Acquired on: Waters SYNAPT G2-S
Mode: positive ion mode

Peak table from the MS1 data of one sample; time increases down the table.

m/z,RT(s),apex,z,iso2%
328.875,23,3.6e2,-,-
234.950,26,3.0e2,-,-
267.134,31,7.6e2,-,-
139.963,34,1.5e3,-,-
253.858,34,1.3e3,-,-
110.009,34,1.3e3,-,-
262.863,34,1.3e3,-,-
156.890,34,1.3e3,-,-
109.969,34,1.2e3,-,-
258.886,34,1.1e3,-,-
144.992,34,1.1e3,-,-
248.864,34,1.0e3,-,-
158.003,34,1.0e3,-,-
213.888,34,9.5e2,-,-
255.857,34,9.3e2,-,-
160.965,34,9.0e2,-,-
152.980,34,9.0e2,-,-
168.958,34,8.9e2,-,-
295.838,34,8.5e2,-,-
115.979,34,8.1e2,-,-
278.834,34,7.7e2,-,-
173.932,34,7.6e2,-,-
298.840,34,7.5e2,-,-
131.974,34,6.8e2,-,-
106.992,34,6.2e2,-,-
125.965,34,5.8e2,-,-
347.817,34,4.8e2,-,-
267.899,34,4.5e2,-,-
118.921,34,4.0e2,-,-
127.967,34,2.6e2,-,-
262.858,38,8.0e2,-,-
175.920,38,4.2e2,-,-
201.075,42,3.0e2,-,-
202.895,42,1.9e2,-,-
275.890,42,1.9e2,-,-
113.940,46,4.2e2,-,-
168.926,46,3.1e2,-,-
142.967,51,5.7e2,-,-
172.977,51,5.5e2,-,-
235.169,51,5.1e2,-,-
152.921,51,2.1e2,-,-
157.084,54,9.2e2,-,-
123.056,54,4.9e2,-,-
239.087,54,2.7e2,-,-
136.077,54,1.8e2,-,-
189.936,59,4.3e2,-,-
133.065,59,2.2e2,-,-
193.917,62,4.1e2,-,-
101.959,62,3.4e2,-,-
164.920,62,2.2e2,-,-
116.962,62,1.7e2,-,-
274.831,62,1.5e2,-,-
185.927,66,2.3e2,-,-
142.991,66,1.5e2,-,-
119.089,70,4.3e2,-,-
278.834,70,1.8e2,-,-
269.912,74,6.6e2,-,-
263.899,74,4.2e2,-,-
259.906,74,2.8e2,-,-
206.942,74,2.7e2,-,-
263.903,79,3.6e2,-,-
140.990,79,2.5e2,-,-
114.958,79,2.2e2,-,-
335.827,79,1.7e2,-,-
162.938,82,3.4e2,-,-
259.853,82,3.1e2,-,-
243.882,82,3.1e2,-,-
168.955,82,2.9e2,-,-
307.863,82,2.4e2,-,-
366.104,82,2.3e2,-,-
285.881,82,2.2e2,-,-
337.831,82,1.9e2,-,-
142.961,87,4.1e2,-,-
237.935,87,3.5e2,-,-
269.907,87,3.0e2,-,-
250.956,87,2.7e2,-,-
194.908,87,2.3e2,-,-
186.901,87,2.1e2,-,-
127.040,90,3.9e2,-,-
270.912,90,3.7e2,-,-
223.907,94,4.9e2,-,-
280.872,94,3.6e2,-,-
237.938,94,2.6e2,-,-
181.085,94,2.2e2,-,-
194.007,94,2.2e2,-,-
197.909,94,2.2e2,-,-
141.936,94,2.1e2,-,-
227.937,94,1.9e2,-,-
242.880,94,1.8e2,-,-
140.964,98,4.4e2,-,-
296.906,98,3.2e2,-,-
186.186,98,3.1e2,-,-
221.078,98,2.2e2,-,-
266.887,98,2.0e2,-,-
154.975,98,1.9e2,-,-
266.915,102,5.0e2,-,-
140.988,102,3.2e2,-,-
169.931,102,3.2e2,-,-
196.002,102,3.0e2,-,-
255.880,102,2.5e2,-,-
212.919,102,2.4e2,-,-
131.087,102,1.8e2,-,-
192.937,107,3.3e2,-,-
191.917,107,2.4e2,-,-
257.853,107,2.3e2,-,-
257.967,107,2.1e2,-,-
355.805,107,1.5e2,-,-
182.932,107,1.4e2,-,-
210.114,110,6.5e2,-,-
177.126,110,4.1e2,-,-
239.147,110,2.0e2,-,-
178.122,115,7.9e2,-,-
179.992,115,5.1e2,-,-
279.864,115,3.0e2,-,-
141.074,115,2.5e2,-,-
100.075,115,2.3e2,-,-
290.858,115,2.2e2,-,-
187.094,118,3.7e2,-,-
259.113,122,1.1e3,-,-
261.108,122,6.3e2,-,-
130.065,122,2.8e2,-,-
385.844,122,2.5e2,-,-
335.165,126,1.5e3,-,-
219.054,126,8.0e2,-,-
227.088,126,3.4e2,-,-
345.237,130,1.2e3,-,-
225.110,130,1.1e3,-,-
434.779,130,9.6e2,-,-
215.090,130,8.6e2,-,-
147.092,130,8.0e2,-,-
158.097,130,6.0e2,-,-
159.066,130,5.6e2,-,-
195.930,130,4.0e2,-,-
335.127,130,2.9e2,-,-
238.912,135,1.6e3,-,-
114.092,135,1.3e3,-,-
259.117,135,1.2e3,-,-
314.712,135,1.1e3,-,-
184.134,135,7.8e2,-,-
459.269,135,5.8e2,-,-
135.045,135,2.7e2,-,-
267.168,138,1.0e3,-,-
293.191,138,9.2e2,-,-
258.170,138,6.7e2,-,-
145.050,138,6.7e2,-,-
144.981,138,4.7e2,-,-
178.124,138,4.0e2,-,-
492.297,143,1.6e3,-,-
347.227,143,1.5e3,-,-
265.164,143,1.2e3,-,-
422.927,143,7.8e2,-,-
384.582,143,7.7e2,-,-
353.215,143,6.3e2,-,-
414.269,143,5.1e2,-,-
485.286,143,3.8e2,-,-
229.105,143,3.6e2,-,-
213.110,147,1.4e3,-,-
304.602,147,1.2e3,-,-
578.372,147,1.1e3,-,-
165.048,147,8.7e2,-,-
402.212,147,6.2e2,-,-
422.771,147,5.1e2,-,-
106.992,147,3.2e2,-,-
318.859,147,2.1e2,-,-
404.060,150,9.7e2,-,-
460.699,150,6.0e2,-,-
220.113,150,3.9e2,-,-
186.186,150,2.7e2,-,-
784.391,155,1.5e3,-,-
403.862,155,1.2e3,-,-
536.326,155,7.8e2,-,-
261.111,155,6.5e2,-,-
336.717,155,4.5e2,-,-
131.930,155,3.0e2,-,-
404.260,158,7.9e2,-,-
386.240,158,3.9e2,-,-
585.311,163,1.4e3,-,-
174.128,163,7.6e2,-,-
355.889,163,7.5e2,-,-
273.094,163,5.8e2,-,-
384.080,163,5.1e2,-,-
210.112,163,5.0e2,-,-
135.993,163,3.9e2,-,-
142.985,163,3.1e2,-,-
335.122,163,2.9e2,-,-
521.655,167,1.6e3,3,-
338.213,167,1.2e3,-,-
624.376,167,4.9e2,-,-
457.253,167,4.6e2,-,-
286.922,167,4.5e2,-,-
650.491,171,1.6e3,-,-
326.162,171,8.1e2,-,-
784.201,171,7.4e2,-,-
199.094,171,5.1e2,-,-
235.094,171,3.4e2,-,-
629.336,175,9.2e2,-,-
430.263,175,8.3e2,-,-
269.911,175,4.7e2,-,-
177.957,175,3.4e2,-,-
383.913,175,2.7e2,-,-
272.879,175,2.3e2,-,-
350.207,178,1.3e3,-,-
370.233,178,1.2e3,-,-
427.603,178,1.0e3,-,-
288.857,178,6.5e2,-,-
428.266,178,5.1e2,-,-
124.087,178,3.2e2,-,-
124.956,178,3.0e2,-,-
179.918,178,2.3e2,-,-
320.952,183,1.6e3,-,-
213.639,183,5.1e2,-,-
263.162,187,1.4e3,-,-
291.192,187,1.0e3,-,-
348.176,187,8.1e2,-,-
125.964,187,4.1e2,-,-
270.773,191,1.2e3,-,-
337.963,191,1.2e3,2,-
781.979,191,9.8e2,-,-
522.322,191,8.9e2,-,-
301.140,191,7.1e2,-,-
318.862,191,5.4e2,-,-
673.362,191,4.5e2,-,-
426.865,191,4.2e2,-,-
220.114,191,3.7e2,-,-
610.181,191,2.2e2,-,-
393.208,195,1.3e3,-,-
313.396,195,6.9e2,-,-
227.749,195,5.4e2,-,-
255.120,195,4.9e2,-,-
131.974,195,3.3e2,-,-
279.865,195,2.7e2,-,-
370.187,200,6.7e2,-,-
131.951,200,3.0e2,-,-
261.109,203,4.2e2,-,-
196.002,203,3.7e2,-,-
192.938,203,3.6e2,-,-
515.294,203,2.7e2,-,-
164.930,203,2.0e2,-,-
781.190,207,8.8e2,-,-
142.963,207,7.0e2,-,-
780.582,207,5.9e2,-,-
519.317,207,5.3e2,-,-
122.964,207,4.7e2,-,-
195.121,207,4.1e2,-,-
209.115,207,4.0e2,-,-
271.152,211,1.2e3,-,-
263.129,211,8.7e2,-,-
135.045,211,3.9e2,-,-
145.955,211,3.0e2,-,-
280.873,211,2.5e2,-,-
462.288,215,9.3e2,-,-
647.664,215,5.6e2,-,-
239.957,215,5.4e2,-,-
280.983,215,4.7e2,-,-
150.914,215,4.3e2,-,-
347.167,220,9.0e2,-,-
236.941,220,8.3e2,-,-
391.228,220,5.6e2,-,-
232.891,220,3.8e2,-,-
243.121,223,1.3e3,-,-
370.032,223,1.0e3,-,-
462.788,223,9.4e2,-,-
392.201,223,7.1e2,-,-
320.203,223,5.1e2,-,-
270.912,223,4.8e2,-,-
327.210,228,8.8e2,-,-
462.537,228,6.7e2,-,-
146.981,228,5.1e2,-,-
370.636,228,4.8e2,-,-
362.927,228,1.9e2,-,-
100.510,231,5.3e2,-,-
241.883,231,3.4e2,-,-
415.253,235,1.3e3,-,-
611.323,235,1.2e3,-,-
318.196,235,8.5e2,-,-
110.009,235,6.8e2,-,-
152.980,235,4.1e2,-,-
233.079,235,2.6e2,-,-
179.917,235,2.2e2,-,-
198.930,235,1.8e2,-,-
166.959,240,1.2e3,-,-
230.890,240,1.1e3,-,-
369.180,240,1.0e3,-,-
606.368,240,9.4e2,-,-
192.948,240,8.6e2,-,-
181.933,240,5.9e2,-,-
308.869,240,4.7e2,-,-
125.972,240,4.5e2,-,-
177.957,240,3.7e2,-,-
533.331,240,2.9e2,-,-
197.919,240,2.5e2,-,-
186.186,240,2.4e2,-,-
523.270,243,1.0e3,-,-
189.936,243,4.9e2,-,-
223.907,243,4.0e2,-,-
236.168,243,2.9e2,-,-
265.902,243,2.8e2,-,-
110.978,243,2.7e2,-,-
280.097,243,2.4e2,-,-
116.975,248,1.5e3,-,-
114.967,248,1.2e3,-,-
158.962,248,1.0e3,-,-
138.991,248,5.7e2,-,-
119.090,248,5.5e2,-,-
462.543,248,4.9e2,-,-
282.222,248,4.5e2,-,-
160.964,248,4.2e2,-,-
105.963,248,4.0e2,-,-
204.138,248,3.3e2,-,-
429.239,248,2.7e2,-,-
435.255,248,2.4e2,-,-
215.088,251,5.8e2,-,-
131.951,251,4.2e2,-,-
168.955,251,3.6e2,-,-
124.956,251,3.3e2,-,-
209.982,251,3.1e2,-,-
287.085,251,2.2e2,-,-
313.881,251,2.0e2,-,-
181.986,256,1.1e3,-,-
261.129,256,6.0e2,-,-
426.870,256,4.2e2,-,-
186.901,256,3.2e2,-,-
199.126,260,1.6e3,-,-
657.363,260,1.4e3,-,-
243.151,260,1.2e3,-,-
221.114,260,4.2e2,-,-
213.111,260,3.6e2,-,-
156.973,260,2.3e2,-,-
140.961,263,9.1e2,-,-
267.952,263,4.2e2,-,-
221.163,263,4.1e2,-,-
101.958,263,3.7e2,-,-
121.958,263,2.5e2,-,-
391.190,268,7.2e2,-,-
192.932,268,2.8e2,-,-
193.942,268,2.7e2,-,-
272.877,268,2.3e2,-,-
123.042,268,2.2e2,-,-
106.992,271,4.2e2,-,-
140.998,271,3.8e2,-,-
228.414,271,3.2e2,-,-
257.966,271,3.1e2,-,-
105.955,271,2.9e2,-,-
202.107,271,1.7e2,-,-
257.136,276,1.5e3,-,-
193.132,276,9.6e2,-,-
436.224,276,5.3e2,-,-
154.967,276,3.9e2,-,-
198.940,276,3.0e2,-,-
221.164,276,3.0e2,-,-
139.964,279,5.1e2,-,-
187.925,279,2.2e2,-,-
239.957,284,5.8e2,-,-
259.115,284,5.8e2,-,-
365.102,284,5.4e2,-,-
165.991,284,4.1e2,-,-
269.907,284,4.0e2,-,-
122.969,284,3.1e2,-,-
143.997,284,2.9e2,-,-
237.936,284,2.7e2,-,-
266.914,284,2.4e2,-,-
165.048,284,1.6e2,-,-
193.932,288,7.3e2,-,-
158.003,288,6.6e2,-,-
201.074,288,4.0e2,-,-
222.960,288,3.0e2,-,-
232.889,288,3.0e2,-,-
416.230,288,2.9e2,-,-
112.979,288,2.8e2,-,-
259.855,288,2.7e2,-,-
110.976,288,2.7e2,-,-
414.273,288,2.3e2,-,-
130.008,291,7.2e2,-,-
247.891,291,3.4e2,-,-
179.917,291,2.9e2,-,-
209.115,291,2.4e2,-,-
261.110,296,4.7e2,-,-
230.956,296,3.1e2,-,-
120.023,296,2.8e2,-,-
227.884,296,2.3e2,-,-
231.119,296,1.6e2,-,-
177.127,299,8.5e2,-,-
102.955,299,6.8e2,-,-
143.981,299,5.4e2,-,-
216.941,299,5.4e2,-,-
267.900,299,4.0e2,-,-
130.958,299,2.5e2,-,-
184.969,299,2.3e2,-,-
413.206,308,1.0e3,-,-
108.962,308,1.0e3,-,-
112.967,308,8.6e2,-,-
365.105,308,7.4e2,-,-
196.912,308,4.3e2,-,-
301.075,312,9.3e2,-,-
182.962,312,7.7e2,-,-
151.923,312,7.5e2,-,-
154.990,312,6.4e2,-,-
195.931,312,5.3e2,-,-
381.078,312,5.3e2,-,-
209.941,312,4.2e2,-,-
